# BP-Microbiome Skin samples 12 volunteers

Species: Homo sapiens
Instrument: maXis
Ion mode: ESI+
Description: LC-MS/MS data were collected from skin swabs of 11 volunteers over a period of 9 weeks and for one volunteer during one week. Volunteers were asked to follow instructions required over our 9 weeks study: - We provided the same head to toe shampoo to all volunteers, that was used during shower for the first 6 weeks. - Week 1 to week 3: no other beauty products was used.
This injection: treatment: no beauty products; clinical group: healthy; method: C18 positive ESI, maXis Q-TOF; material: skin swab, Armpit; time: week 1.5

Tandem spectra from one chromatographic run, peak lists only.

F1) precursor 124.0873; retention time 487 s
123.0923[20]
123.9639[14]
124.0369[15]
124.0864[100]

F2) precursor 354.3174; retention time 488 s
97.0516[31]
113.0785[25]
118.0771[41]
122.0721[27]
147.0831[27]
148.9381[29]
173.1391[31]
205.8201[19]
216.9291[26]
247.2341[30]
249.9202[19]
272.2491[32]
277.9897[25]
278.9152[28]
282.8433[40]
313.2932[28]
313.7193[9]
314.8894[15]
331.3029[100]
332.3048[25]
350.3086[23]
350.9153[17]
354.3214[58]

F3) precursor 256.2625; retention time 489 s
80.9506[93]
87.9776[100]
97.0654[67]
140.0686[43]
142.0519[88]
198.8640[59]
216.1452[56]
225.0468[40]
233.9030[72]
239.1585[96]

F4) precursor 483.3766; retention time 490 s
89.0606[40]
127.1156[67]
133.0855[51]
169.9834[56]
190.9409[53]
205.1504[78]
239.1186[50]
247.1685[73]
248.1665[12]
261.8636[40]
288.9203[81]
295.1985[72]
296.1146[37]
329.2554[46]
354.2375[59]
368.2852[55]
403.7521[47]
414.2653[60]
416.8183[46]
424.3483[59]
437.8033[45]
438.7980[78]
467.6663[23]
481.3803[81]
483.3777[100]

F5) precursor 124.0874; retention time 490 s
107.0805[21]
124.0885[100]

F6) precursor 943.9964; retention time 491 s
140.0756[62]
213.1250[95]
243.2152[53]
244.8518[42]
255.2405[82]
294.9014[74]
300.0823[62]
311.8033[73]
388.9038[100]
390.2339[100]
441.6927[58]
463.2273[56]
484.0360[59]
521.3854[65]
522.6663[51]
545.3867[74]
548.4085[62]
560.9842[65]
563.6429[61]
564.2567[74]
583.4811[79]
591.3732[53]
620.7051[47]
695.8344[55]
737.5704[76]
764.5975[44]
781.7386[51]
891.6117[71]

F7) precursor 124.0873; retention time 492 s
88.0223[14]
124.0871[100]

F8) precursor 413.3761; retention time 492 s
85.1056[76]
97.0692[67]
104.0068[76]
123.0822[66]
126.0999[44]
143.0867[54]
151.1515[52]
159.1213[100]
160.9849[48]
161.9928[40]
176.9871[40]
201.0311[44]
221.2160[46]
232.0670[49]
241.1947[57]
248.8651[43]
270.2223[38]
275.8426[45]
283.2511[56]
329.2804[67]
353.3137[38]
354.3307[37]
356.9062[48]
368.8383[41]
371.1976[37]
392.2823[48]
395.3593[66]
395.8260[48]

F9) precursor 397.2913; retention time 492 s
140.0685[24]
235.1266[22]
263.8294[3]
294.1643[20]
295.2290[30]
296.7510[11]
297.7998[26]
319.8472[17]
350.1818[15]
358.1805[24]
376.1934[17]
382.4025[26]
393.8864[15]
395.2409[16]
395.3041[37]
397.2856[100]

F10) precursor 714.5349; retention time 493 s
76.0736[29]
103.0764[18]
117.0511[26]
133.0831[19]
149.1298[18]
154.0937[27]
184.8858[20]
205.1062[21]
218.9305[21]
221.1451[22]
255.1547[22]
281.2407[18]
310.8281[21]
342.7777[19]
358.9787[22]
398.1037[24]
444.3454[28]
451.7428[18]
472.7268[21]
484.2065[22]
503.3017[18]
557.9418[17]
627.0457[18]
627.4142[20]
638.6981[18]
640.8854[18]
641.6305[24]
714.5335[100]

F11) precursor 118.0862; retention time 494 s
99.0080[31]
118.0857[100]

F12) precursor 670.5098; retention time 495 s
89.0624[39]
99.0793[19]
117.0876[25]
124.0812[21]
127.1492[21]
145.1282[26]
164.9208[16]
177.1115[16]
205.1048[20]
205.1390[19]
218.1811[15]
278.8222[14]
279.1908[16]
289.1805[18]
300.2131[16]
303.1653[16]
366.1442[17]
383.2672[13]
415.2490[17]
431.9042[19]
479.3631[20]
509.4123[23]
533.2358[14]
551.5880[15]
638.9695[15]
653.4932[14]
667.7126[23]
670.5073[100]

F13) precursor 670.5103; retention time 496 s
133.0854[49]
189.1157[45]
215.1467[36]
255.2531[49]
283.2579[47]
290.0702[31]
312.2667[48]
360.7285[34]
362.7854[36]
369.1592[40]
409.4159[40]
419.6843[31]
446.8001[39]
470.7752[31]
496.3683[31]
497.6713[31]
502.9493[37]
509.4167[37]
548.6830[37]
566.9986[37]
595.2565[37]
623.9880[37]
636.4794[33]
637.4878[38]
653.5185[38]
655.4511[37]
668.4730[36]
670.5106[100]

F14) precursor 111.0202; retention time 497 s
99.8764[78]
100.0095[100]
109.0188[93]
111.0226[86]

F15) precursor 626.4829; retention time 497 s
111.1169[25]
133.0925[32]
140.0686[31]
167.9909[34]
177.1104[29]
181.0942[32]
184.8913[30]
214.0053[37]
216.9555[52]
238.1144[32]
267.8781[26]
352.7985[35]
356.1446[34]
366.1367[33]
371.2976[33]
418.7972[31]
430.8845[25]
445.3728[25]
455.9993[36]
488.8019[31]
509.2868[25]
557.8669[25]
580.3354[29]
581.4565[39]
600.0876[26]
603.1791[33]
610.5444[37]
626.4894[100]

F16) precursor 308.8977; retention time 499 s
88.9386[11]
135.0072[95]
151.0122[77]
163.9088[100]
168.0359[86]
181.1958[81]
182.8990[58]
189.1621[74]
218.8629[81]
240.1370[75]
242.8463[54]
261.1627[82]
271.2331[86]
274.8761[74]
279.8987[98]
293.2002[70]
308.8964[100]

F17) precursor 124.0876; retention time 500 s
123.0778[21]
124.0883[100]

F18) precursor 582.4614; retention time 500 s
89.0623[50]
90.9711[39]
133.0863[71]
133.1083[26]
162.1345[25]
178.1210[53]
183.2163[34]
204.0640[36]
216.9289[39]
260.8414[26]
264.8442[34]
266.1302[31]
280.8972[31]
286.8759[26]
293.8097[39]
315.3055[48]
364.8631[28]
422.6950[32]
443.1935[25]
458.7793[55]
484.8844[31]
509.7215[32]
516.7788[33]
524.5992[36]
538.7399[28]
565.4184[26]
565.4846[41]
582.4606[100]

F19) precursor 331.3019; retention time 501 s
149.0763[46]
162.9024[34]
200.8592[55]
207.1196[54]
228.8740[59]
261.2429[42]
273.0794[46]
284.8224[36]
286.1357[61]
301.6786[56]
313.2850[84]
331.2995[100]

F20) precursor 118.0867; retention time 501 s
104.9598[19]
118.0859[100]

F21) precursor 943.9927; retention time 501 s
115.1105[35]
222.0505[24]
228.0867[37]
233.1767[33]
292.0099[27]
305.2524[40]
317.2004[37]
342.1300[28]
346.7899[28]
398.8098[27]
448.8192[29]
494.8235[31]
529.6242[32]
532.6113[23]
544.6575[28]
671.4519[28]
673.9474[28]
705.2362[27]
720.7733[28]
728.5167[23]
775.6690[30]
804.5855[32]
888.7224[31]
897.7414[26]
899.5530[24]
904.6521[26]
904.8195[27]
943.9928[100]

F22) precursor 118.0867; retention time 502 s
97.6872[3]
118.0866[100]

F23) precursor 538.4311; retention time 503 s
89.0605[69]
133.0854[26]
177.1167[47]
283.1676[35]
285.7089[4]
299.7723[36]
302.8019[18]
311.1751[30]
335.0412[10]
340.0302[29]
344.3363[36]
353.8072[15]
364.2067[24]
377.3280[27]
387.8772[16]
395.7550[25]
400.7417[34]
401.8049[29]
462.8849[38]
492.5358[32]
493.4043[32]
493.4304[25]
500.7271[16]
521.4363[34]
521.4983[40]
522.4480[48]
536.6888[23]
538.4274[100]

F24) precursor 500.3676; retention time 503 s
105.0332[58]
123.0404[65]
133.8548[45]
140.0709[43]
145.0983[70]
173.1260[33]
184.8912[16]
193.0093[27]
199.1976[21]
226.9504[55]
235.9413[60]
265.0418[73]
298.8643[49]
309.8335[42]
346.8012[72]
362.9217[36]
433.3389[54]
453.7393[51]
456.8358[38]
465.3389[60]
471.3619[48]
486.2865[27]
487.5191[25]
500.3621[100]

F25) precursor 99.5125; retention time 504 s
80.9380[78]
88.0036[100]
97.0124[91]
97.0280[74]
98.0057[84]

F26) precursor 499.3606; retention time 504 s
107.9668[23]
123.0425[37]
154.0985[18]
177.1087[18]
180.1108[23]
182.0932[21]
184.8829[27]
193.0920[32]
226.9562[16]
252.8765[18]
283.0403[20]
284.8055[22]
302.8260[17]
366.6690[21]
384.7667[15]
385.2231[18]
385.2777[15]
404.9189[25]
406.7491[15]
430.9128[17]
447.7374[21]
457.6559[15]
461.4828[15]
465.3519[20]
465.8018[25]
466.0378[14]
480.9700[19]
499.3541[100]

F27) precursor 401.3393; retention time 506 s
107.0516[7]
107.0845[7]
123.1175[7]
135.1135[6]
149.1370[8]
175.1143[8]
177.1220[6]
182.1308[9]
184.0703[6]
185.1291[6]
189.1273[8]
191.1468[7]
191.9061[7]
193.2054[9]
207.2427[8]
211.0029[7]
212.1595[11]
217.1574[9]
220.2119[6]
249.1820[7]
253.1949[10]
289.2108[8]
311.8522[8]
335.8239[6]
350.9635[7]
352.7945[8]
365.3190[7]
401.3426[100]

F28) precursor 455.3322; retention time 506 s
137.0964[15]
147.0083[3]
149.0618[11]
169.1031[10]
185.0885[9]
247.9315[11]
286.8356[7]
302.8365[14]
326.2572[4]
338.7885[14]
340.8590[4]
373.2803[13]
407.7522[10]
409.3755[14]
427.1947[11]
435.3564[11]
446.1406[11]
452.9857[7]
453.3564[16]
453.4131[5]
455.3327[100]

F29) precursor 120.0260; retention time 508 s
97.0065[95]
109.0208[99]
111.0162[74]
112.0155[65]
114.9826[100]

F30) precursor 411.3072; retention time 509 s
162.9075[19]
190.9187[13]
241.9054[13]
242.9175[12]
281.9845[18]
284.8157[9]
317.1970[11]
348.8513[15]
351.1758[9]
366.8252[18]
394.4351[19]
407.2144[11]
411.3094[100]

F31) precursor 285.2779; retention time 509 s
85.1001[17]
103.0743[100]
113.0615[59]
123.1153[76]
132.9845[76]
187.1714[46]
216.9700[51]
219.1923[52]
222.8630[46]
237.1642[49]
242.8524[37]
246.9059[58]
247.2308[79]

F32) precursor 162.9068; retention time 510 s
103.0540[41]
107.0577[78]
132.0187[78]
132.9913[25]
145.9567[80]
162.9092[100]

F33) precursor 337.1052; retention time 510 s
168.0422[25]
202.8701[32]
243.8415[27]
272.1602[17]
282.1512[4]
296.8672[19]
337.1021[100]

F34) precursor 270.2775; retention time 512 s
90.0575[82]
135.0001[60]
216.9258[68]
224.1169[58]
229.8613[78]
234.9039[100]
246.8868[80]
251.9162[43]

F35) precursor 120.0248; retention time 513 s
106.0133[100]
117.9625[70]

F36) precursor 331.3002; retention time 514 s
80.9505[69]
120.9565[56]
132.0850[87]
132.9844[92]
149.0617[100]
217.1954[73]
229.2018[71]
265.8901[85]
268.6982[48]
309.8997[81]

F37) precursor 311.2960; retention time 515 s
111.0770[86]
162.9101[59]
170.0351[31]
180.9149[99]
202.8986[66]
219.8846[100]
237.1490[49]
242.8494[53]
260.0523[29]
277.2179[73]
294.9047[41]

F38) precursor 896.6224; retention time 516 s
177.8662[33]
227.1930[34]
231.1352[43]
255.2372[44]
264.2688[37]
282.2745[48]
284.8359[50]
297.1450[52]
348.7845[37]
384.7903[41]
411.2520[40]
467.2835[34]
507.4935[38]
516.2820[45]
520.6637[43]
536.4999[39]
554.5115[100]
555.5232[41]
563.2557[42]
572.5246[63]
573.5355[46]
574.5309[33]
590.9669[45]
629.0583[47]
699.0155[40]
750.5843[37]
826.5676[35]
848.5328[46]

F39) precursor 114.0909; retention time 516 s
110.4786[10]
114.0892[100]

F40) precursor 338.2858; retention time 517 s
95.0856[16]
99.1168[14]
118.0857[13]
196.1260[10]
218.9246[7]
266.1899[19]
299.1840[6]
338.2858[100]

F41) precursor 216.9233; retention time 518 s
80.9474[43]
90.9768[100]
133.9353[49]
135.9374[77]

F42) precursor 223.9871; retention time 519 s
96.9361[36]
155.9774[50]
156.0097[65]
156.9870[47]
159.9525[49]
160.9850[46]
177.9564[36]
183.9625[39]
199.9447[50]
200.9796[100]
201.9766[33]

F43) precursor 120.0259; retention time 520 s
101.0120[100]
111.0247[70]
115.9803[51]
116.1195[25]

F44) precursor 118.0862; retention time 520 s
118.0866[100]

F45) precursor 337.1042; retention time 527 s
153.1673[39]
170.1519[43]
179.1253[33]
198.8668[31]
200.1641[9]
201.2174[36]
218.9189[40]
233.8969[56]
257.0063[37]
303.3178[43]
307.1486[21]
331.1990[15]
335.1469[17]
335.2597[10]
337.1012[100]

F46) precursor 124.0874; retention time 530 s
123.0903[11]
123.9640[10]
124.0354[14]
124.0870[100]

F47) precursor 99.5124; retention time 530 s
83.9961[74]
97.0106[98]
99.5103[100]

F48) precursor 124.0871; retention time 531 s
82.6894[9]
124.0869[100]

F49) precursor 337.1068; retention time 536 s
93.0766[25]
99.8685[16]
127.0037[3]
156.1415[35]
232.8767[14]
296.9091[24]
312.8611[24]
319.2401[21]
321.3214[24]
335.2054[14]
337.1028[100]

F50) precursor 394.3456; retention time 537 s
83.0859[13]
90.9845[5]
133.1039[9]
158.9674[14]
164.9184[10]
168.0374[13]
182.0587[15]
183.2112[10]
226.9621[12]
240.9019[7]
246.8844[11]
251.1633[14]
279.9456[4]
322.2469[13]
323.2520[2]
324.2536[6]
327.8647[6]
336.1341[7]
346.7905[11]
348.7888[13]
349.2270[4]
356.8430[10]
360.2496[3]
366.8524[9]
367.1914[9]
394.3464[100]

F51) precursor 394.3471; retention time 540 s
80.9453[9]
132.1652[28]
147.1097[18]
158.9585[11]
208.9061[17]
226.9506[28]
236.1437[21]
250.1561[13]
251.1695[25]
252.1661[16]
282.8167[29]
303.2279[26]
322.2484[25]
322.2734[4]
323.2594[25]
324.2643[13]
347.7981[17]
352.2388[23]
358.8058[23]
372.1985[24]
378.4104[19]
392.2041[13]
392.2828[19]
394.3451[100]
